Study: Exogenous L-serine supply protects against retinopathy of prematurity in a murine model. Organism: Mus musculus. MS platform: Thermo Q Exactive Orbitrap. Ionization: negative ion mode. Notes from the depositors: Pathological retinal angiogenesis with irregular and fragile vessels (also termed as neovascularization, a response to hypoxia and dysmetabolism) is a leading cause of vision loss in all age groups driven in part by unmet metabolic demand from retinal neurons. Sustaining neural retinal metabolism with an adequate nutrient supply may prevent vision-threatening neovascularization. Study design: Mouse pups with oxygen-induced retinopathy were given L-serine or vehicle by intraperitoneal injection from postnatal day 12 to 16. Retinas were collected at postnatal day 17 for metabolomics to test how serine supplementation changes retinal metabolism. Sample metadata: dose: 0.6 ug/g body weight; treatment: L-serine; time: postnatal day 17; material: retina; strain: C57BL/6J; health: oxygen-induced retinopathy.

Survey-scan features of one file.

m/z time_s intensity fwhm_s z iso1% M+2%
168.076 424 1.9e4 23 - - -
232.083 424 1.5e4 32 - - -
83.399 424 1.5e4 21 - - -
81.547 424 1.3e4 16 - - -
379.099 425 4.5e4 9 - - -
135.001 425 4.5e4 7 - - -
84.717 425 3.3e4 23 - - -
315.032 425 3.1e4 10 - - -
187.107 425 3.0e4 13 - - -
88.791 425 2.9e4 21 - - -
142.049 425 2.4e4 8 - - -
332.990 425 2.3e4 13 - - -
269.247 425 1.7e4 17 - - -
629.269 425 1.6e4 8 - - -
131.043 425 1.6e4 51 - - -
195.066 425 1.6e4 34 - - -
197.004 425 1.4e4 20 - - -
116.034 425 1.4e4 8 - - -
106.059 426 6.9e4 10 - - -
200.056 426 3.8e4 37 - - -
78.387 426 3.6e4 21 - - -
204.999 426 3.4e4 12 - - -
176.001 426 2.9e4 12 - - -
235.081 426 2.7e4 13 - - -
69.919 426 2.5e4 6 - - -
187.080 426 2.1e4 27 - - -
227.067 426 1.5e4 6 - - -
114.018 426 1.5e4 23 - - -
182.011 427 8.5e4 13 - - -
136.027 427 6.0e4 16 - - -
133.990 427 4.3e4 46 - - -
309.024 427 4.1e4 15 - - -
172.986 427 3.6e4 18 - - -
225.961 427 2.2e4 11 - - -
220.083 427 2.2e4 5 - - -
221.926 427 2.1e4 11 - - -
140.045 427 2.1e4 26 - - -
188.081 427 1.9e4 16 - - -
194.904 427 1.9e4 13 - - -
181.050 427 1.9e4 16 - - -
104.024 427 1.8e4 28 - - -
133.998 427 1.8e4 21 - - -
150.996 427 1.8e4 20 - - -
192.076 427 1.8e4 12 - - -
240.099 427 1.7e4 9 - - -
123.019 427 1.5e4 19 - - -
144.043 427 1.5e4 16 - - -
103.020 427 1.2e4 8 - - -
125.034 429 2.8e4 31 - - -
150.029 429 2.8e4 17 - - -
117.044 429 2.5e4 10 - - -
246.098 429 1.7e4 17 - - -
234.098 429 1.4e4 24 - - -
217.072 429 1.3e4 27 - - -
214.108 430 4.6e4 5 - - -
87.044 431 6.5e4 25 - - -
125.015 431 2.3e4 7 - - -
79.956 432 5.4e4 12 - - -
73.028 432 5.2e4 14 - - -
369.060 432 4.4e4 11 - - -
223.962 432 2.9e4 17 - - -
93.027 432 1.4e4 11 - - -
199.169 432 1.4e4 18 - - -
322.091 434 2.9e4 7 - - -
106.979 434 2.4e4 11 - - -
283.011 434 1.9e4 9 - - -
232.928 434 1.7e4 18 - - -
236.055 434 1.6e4 13 - - -
153.065 434 1.3e4 19 - - -
125.989 434 1.2e4 9 - - -
137.023 435 2.8e4 13 - - -
124.965 435 2.4e4 11 - - -
119.033 437 5.8e4 15 - - -
173.094 437 4.6e4 8 - - -
160.061 437 3.1e4 25 - - -
121.028 437 2.0e4 11 - - -
164.032 437 1.4e4 14 - - -
177.039 438 9.4e4 9 - - -
122.054 438 2.2e4 23 - - -
196.027 439 1.2e4 13 - - -
338.036 440 8.5e4 13 - - -
253.049 440 4.2e4 17 - - -
408.140 440 2.1e4 13 - - -
265.147 440 1.3e4 31 - - -
204.063 440 1.2e4 12 - - -
351.132 440 1.2e4 9 - - -
147.044 442 7.0e4 17 - - -
89.007 442 3.9e4 10 - - -
348.063 442 3.0e4 11 - - -
156.074 442 2.2e4 17 - - -
305.017 442 1.3e4 15 - - -
173.094 443 5.6e4 7 - - -
134.054 443 1.6e4 45 - - -
127.896 443 1.6e4 41 - - -
149.082 443 1.4e4 32 - - -
116.958 443 1.4e4 35 - - -
112.039 443 1.4e4 33 - - -
149.034 443 1.2e4 7 - - -
117.019 444 5.1e4 32 - - -
106.020 444 5.0e4 9 - - -
